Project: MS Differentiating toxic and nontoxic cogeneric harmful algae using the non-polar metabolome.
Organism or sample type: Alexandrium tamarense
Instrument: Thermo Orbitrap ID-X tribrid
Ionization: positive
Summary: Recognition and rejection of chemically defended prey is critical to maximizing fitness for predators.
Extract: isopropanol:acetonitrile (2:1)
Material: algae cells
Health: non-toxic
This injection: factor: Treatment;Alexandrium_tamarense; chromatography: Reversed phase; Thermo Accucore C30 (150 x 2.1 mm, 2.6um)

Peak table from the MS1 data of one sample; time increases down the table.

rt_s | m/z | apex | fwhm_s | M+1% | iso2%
557 | 928.833 | 1.3e6 | 4 | 65 | 18
557 | 1129.934 | 3.5e5 | 4 | 75 | -
558 | 1174.995 | 1.4e6 | 9 | 81 | -
558 | 1124.978 | 9.8e5 | 4 | - | -
558 | 910.822 | 7.2e5 | 4 | 82 | 28
558 | 906.849 | 5.8e5 | 4 | 78 | 32
558 | 472.436 | 4.7e5 | 39 | - | -
558 | 1179.950 | 4.3e5 | 5 | 73 | -
558 | 666.619 | 3.9e5 | 4 | 43 | -
558 | 1030.880 | 2.8e6 | 4 | 76 | 28
558 | 1080.895 | 1.2e6 | 4 | 78 | 33
558 | 922.880 | 7.3e5 | 4 | 65 | 23
558 | 857.757 | 6.7e5 | 4 | 72 | 19
558 | 936.896 | 5.8e5 | 4 | 63 | 21
559 | 1072.948 | 6.7e5 | 4 | - | -
559 | 1076.972 | 6.4e5 | 5 | 52 | 22
560 | 1006.895 | 2.7e6 | 4 | 80 | 32
560 | 1133.042 | 4.0e5 | 4 | 108 | 35
560 | 1355.234 | 3.7e5 | 3 | 97 | 53
560 | 806.796 | 3.4e5 | 4 | 55 | -
560 | 1079.919 | 3.3e5 | 8 | 84 | -
561 | 1048.948 | 2.6e6 | 4 | 69 | 26
561 | 794.681 | 2.4e6 | 4 | 63 | 21
561 | 1053.903 | 9.2e5 | 4 | 78 | 29
561 | 909.788 | 8.3e5 | 4 | 58 | 19
561 | 974.911 | 8.0e5 | 4 | 66 | 19
561 | 1395.266 | 7.0e5 | 3 | 105 | 60
561 | 706.650 | 5.9e5 | 4 | 62 | 21
561 | 1119.026 | 5.5e5 | 4 | 81 | 31
561 | 988.927 | 5.3e5 | 4 | 78 | 26
562 | 1184.958 | 7.0e5 | 3 | 87 | 38
562 | 1122.964 | 2.7e6 | 8 | 75 | -
562 | 1127.919 | 6.4e5 | 7 | 74 | -
563 | 1193.042 | 4.4e5 | 8 | 78 | -
563 | 1100.979 | 3.1e6 | 4 | 81 | 26
563 | 1105.935 | 8.2e5 | 4 | 74 | 31
563 | 1171.058 | 6.4e5 | 4 | 90 | -
563 | 1185.073 | 4.6e5 | 4 | 82 | 46
563 | 1207.057 | 3.4e5 | 8 | 89 | -
564 | 1150.995 | 2.1e6 | 8 | 89 | 37
564 | 1155.950 | 4.7e5 | 4 | 70 | 37
565 | 1124.979 | 2.8e6 | 4 | 80 | -
565 | 1072.948 | 1.8e6 | 3 | 77 | -
565 | 1129.934 | 5.0e5 | 5 | 89 | -
565 | 1195.057 | 4.3e5 | 5 | 90 | -
565 | 1209.073 | 3.8e5 | 5 | 70 | -
565 | 1143.026 | 3.5e5 | 4 | 70 | -
566 | 1181.966 | 1.5e6 | 3 | 72 | 31
566 | 836.807 | 1.1e6 | 3 | 55 | 16
566 | 1203.026 | 9.6e5 | 4 | 89 | 28
566 | 954.849 | 9.4e5 | 3 | 62 | 17
566 | 1000.927 | 9.3e5 | 4 | 65 | 20
566 | 935.804 | 9.0e5 | 4 | 66 | 18
566 | 1247.089 | 8.9e5 | 4 | 87 | 44
566 | 1261.105 | 8.8e5 | 4 | 70 | 29
566 | 1006.880 | 8.8e5 | 3 | 54 | 16
566 | 1014.943 | 8.7e5 | 3 | 65 | 24
566 | 1131.950 | 8.1e5 | 4 | 82 | -
566 | 985.820 | 7.7e5 | 3 | 62 | 27
566 | 1050.943 | 6.6e5 | 4 | 71 | 27
566 | 1064.958 | 5.2e5 | 4 | 83 | 35
566 | 1211.088 | 4.6e5 | 4 | 97 | 42
566 | 890.854 | 3.5e5 | 3 | 61 | -
566 | 1197.073 | 5.1e5 | 5 | 99 | 49
566 | 1253.042 | 4.0e5 | 5 | 91 | 45
567 | 880.869 | 9.7e5 | 3 | 49 | 21
567 | 815.747 | 6.7e5 | 3 | 50 | 18
567 | 894.885 | 6.0e5 | 4 | 80 | 22
567 | 750.559 | 5.3e5 | 163 | 57 | 20
567 | 764.574 | 5.2e5 | 152 | 60 | -
567 | 864.838 | 5.2e5 | 3 | 60 | 15
567 | 1032.896 | 2.2e6 | 3 | 68 | 23
567 | 1303.058 | 6.8e5 | 4 | 95 | 46
569 | 956.864 | 1.7e6 | 3 | 69 | 26
569 | 1050.963 | 5.2e5 | 3 | 58 | 24
570 | 1102.995 | 3.5e6 | 4 | 73 | 30
570 | 806.796 | 1.8e6 | 3 | 55 | 15
570 | 976.927 | 1.8e6 | 4 | 63 | 22
570 | 990.942 | 1.5e6 | 4 | 69 | 23
570 | 911.804 | 1.2e6 | 3 | 65 | 25
570 | 1147.057 | 1.1e6 | 3 | 72 | 35
570 | 1107.950 | 6.2e5 | 3 | 72 | 31
570 | 1173.073 | 5.8e5 | 4 | 88 | 33
570 | 1187.088 | 5.2e5 | 4 | 80 | 42
570 | 1022.932 | 3.9e5 | 3 | 60 | 35
570 | 880.833 | 3.3e6 | 4 | 60 | 19
570 | 1081.935 | 9.7e5 | 3 | 66 | 30
570 | 1161.073 | 8.0e5 | 3 | 75 | 39
570 | 950.911 | 4.0e5 | 4 | 69 | 25
570 | 938.854 | 3.9e5 | 3 | 63 | -
572 | 1319.234 | 1.2e6 | 3 | 108 | 57
572 | 1359.266 | 8.0e5 | 3 | 89 | 42
572 | 932.864 | 3.4e6 | 3 | 61 | 19
572 | 1129.010 | 2.8e6 | 4 | 80 | 32
572 | 770.681 | 8.5e5 | 3 | 47 | 16
572 | 1199.089 | 4.1e5 | 4 | 75 | -
572 | 1213.104 | 3.9e5 | 4 | 81 | -
572 | 1307.234 | 3.6e5 | 3 | 99 | 60
572 | 668.634 | 3.6e5 | 4 | 55 | -
573 | 1179.026 | 1.9e6 | 3 | 93 | 40
573 | 836.728 | 1.3e6 | 3 | 71 | 20
573 | 338.342 | 7.7e5 | 146 | - | -
573 | 464.373 | 5.4e5 | 158 | - | -
573 | 1133.966 | 4.2e5 | 4 | 83 | -
573 | 1002.942 | 3.4e5 | 4 | 71 | -
573 | 1100.979 | 2.9e6 | 4 | 71 | -
573 | 1150.995 | 1.7e6 | 4 | - | -
573 | 1293.219 | 1.3e6 | 3 | 101 | 40
573 | 369.352 | 8.1e5 | 4 | 30 | -
573 | 1171.057 | 4.8e5 | 3 | 76 | -
573 | 1333.250 | 4.6e5 | 3 | 124 | 59
573 | 1185.073 | 3.9e5 | 4 | 69 | -
573 | 1205.041 | 3.3e5 | 5 | 84 | 50
574 | 1267.203 | 1.2e6 | 3 | 80 | 50
574 | 1153.002 | 6.4e5 | 3 | - | -
574 | 1891.787 | 3.5e5 | 2 | 144 | 101
574 | 1034.911 | 1.9e6 | 4 | 71 | 24
574 | 448.327 | 5.7e5 | 167 | - | -
574 | 1322.253 | 3.4e5 | 3 | 43 | -
574 | 366.264 | 3.3e5 | 138 | - | -
575 | 1078.974 | 1.5e6 | 3 | 81 | 31
575 | 1028.958 | 1.3e6 | 4 | 68 | 26
575 | 1042.974 | 1.2e6 | 3 | 70 | 25
575 | 1092.989 | 1.2e6 | 4 | 80 | 34
575 | 1013.851 | 1.2e6 | 4 | 66 | 23
575 | 458.420 | 8.6e5 | 190 | - | -
575 | 480.396 | 4.9e5 | 148 | 11 | -
575 | 963.835 | 8.4e5 | 4 | 57 | 21
576 | 838.822 | 6.9e5 | 3 | 51 | 14
577 | 1078.995 | 3.7e5 | 3 | 69 | 30
578 | 1105.010 | 3.1e6 | 4 | 70 | 33
578 | 1131.026 | 2.8e6 | 4 | 80 | 30
578 | 1109.966 | 5.6e5 | 4 | 70 | 26
578 | 1135.981 | 5.2e5 | 3 | 69 | 27
578 | 1215.120 | 4.3e5 | 4 | 87 | 40
578 | 1201.104 | 6.3e5 | 3 | 94 | 40
578 | 1175.089 | 6.0e5 | 4 | 97 | 41
578 | 1189.104 | 4.9e5 | 4 | 103 | 42
578 | 886.838 | 4.9e5 | 3 | 64 | 19
579 | 1004.958 | 9.0e5 | 3 | 67 | 21
579 | 1018.974 | 7.3e5 | 3 | 64 | 28
579 | 939.835 | 4.9e5 | 3 | 67 | 23
579 | 472.436 | 4.5e5 | 127 | - | -
580 | 908.864 | 2.3e6 | 3 | 63 | 19
580 | 978.942 | 4.2e5 | 4 | 61 | 23
580 | 1241.021 | 3.5e5 | 3 | 94 | 44
580 | 965.851 | 3.3e5 | 3 | 60 | 20
581 | 1030.974 | 4.8e5 | 4 | 69 | 24
581 | 1044.990 | 4.1e5 | 4 | 68 | 34
582 | 1129.011 | 3.6e5 | 3 | 68 | -
584 | 1133.042 | 9.8e5 | 4 | 73 | 27
584 | 1377.313 | 4.1e5 | 3 | 83 | 49
584 | 1088.958 | 4.0e5 | 4 | 68 | 24
585 | 892.812 | 3.9e5 | 4 | 56 | 21
585 | 1334.271 | 3.4e5 | 3 | 104 | 49
586 | 479.392 | 3.2e6 | 169 | - | -
586 | 493.408 | 1.7e6 | 158 | - | -
586 | 279.159 | 1.2e6 | 149 | - | -
588 | 1032.989 | 9.4e5 | 3 | 75 | 24
588 | 1047.005 | 6.4e5 | 3 | 78 | 30
588 | 967.866 | 5.7e5 | 3 | 69 | 20
588 | 936.896 | 5.4e5 | 4 | 64 | 23
591 | 894.827 | 4.5e5 | 4 | 62 | 15
594 | 920.843 | 3.6e5 | 4 | 64 | 18
597 | 473.431 | 3.7e5 | 121 | - | -
599 | 822.755 | 5.1e5 | 2 | 50 | -
599 | 868.739 | 5.0e5 | 3 | 66 | -
599 | 918.755 | 4.7e5 | 4 | - | -
599 | 850.786 | 4.4e5 | 2 | 63 | -
599 | 846.755 | 3.9e5 | 3 | - | -
599 | 922.786 | 3.8e5 | 3 | - | -
599 | 896.770 | 3.7e5 | 4 | 72 | -
599 | 818.724 | 3.7e5 | 3 | - | -
599 | 968.770 | 3.3e5 | 3 | 81 | -
599 | 700.627 | 3.3e5 | 3 | 54 | -
601 | 1006.952 | 3.3e5 | 4 | 61 | 24
602 | 922.859 | 4.0e5 | 3 | 62 | 23
611 | 1301.166 | 3.4e5 | 4 | 100 | 59
638 | 205.086 | 3.5e5 | 143 | - | -
674 | 414.270 | 9.1e5 | 107 | 12 | -
688 | 413.266 | 3.4e6 | 107 | - | -
691 | 393.297 | 5.1e5 | 97 | - | -
694 | 473.431 | 3.4e5 | 30 | - | -
702 | 301.141 | 1.5e6 | 108 | - | -
703 | 814.619 | 1.3e6 | 2 | 54 | 18
703 | 800.604 | 9.1e5 | 3 | 46 | -
703 | 786.588 | 3.9e5 | 3 | 42 | -
704 | 702.864 | 1.2e6 | 7 | 15 | -
704 | 906.826 | 8.8e5 | 6 | 15 | -
705 | 362.926 | 9.5e5 | 8 | 7 | -
706 | 158.964 | 5.0e5 | 6 | - | -
706 | 226.951 | 2.4e6 | 7 | 3 | 2
706 | 430.914 | 2.0e6 | 7 | 8 | 2
706 | 566.889 | 1.5e6 | 7 | 10 | -
706 | 498.901 | 1.5e6 | 7 | 6 | -
706 | 634.876 | 1.3e6 | 6 | - | -
706 | 770.851 | 1.2e6 | 6 | 16 | 8
706 | 838.838 | 9.5e5 | 6 | 16 | -
706 | 974.813 | 7.4e5 | 6 | - | -
706 | 1042.801 | 7.2e5 | 5 | 18 | 5
706 | 1110.788 | 5.2e5 | 6 | - | -
706 | 1178.775 | 4.0e5 | 6 | - | -
712 | 800.604 | 2.1e6 | 6 | 49 | 14
712 | 814.619 | 1.8e6 | 6 | 51 | 16
712 | 786.588 | 5.3e5 | 4 | 49 | 13
712 | 772.572 | 5.1e5 | 6 | 57 | -
720 | 800.604 | 2.1e6 | 3 | 52 | 14
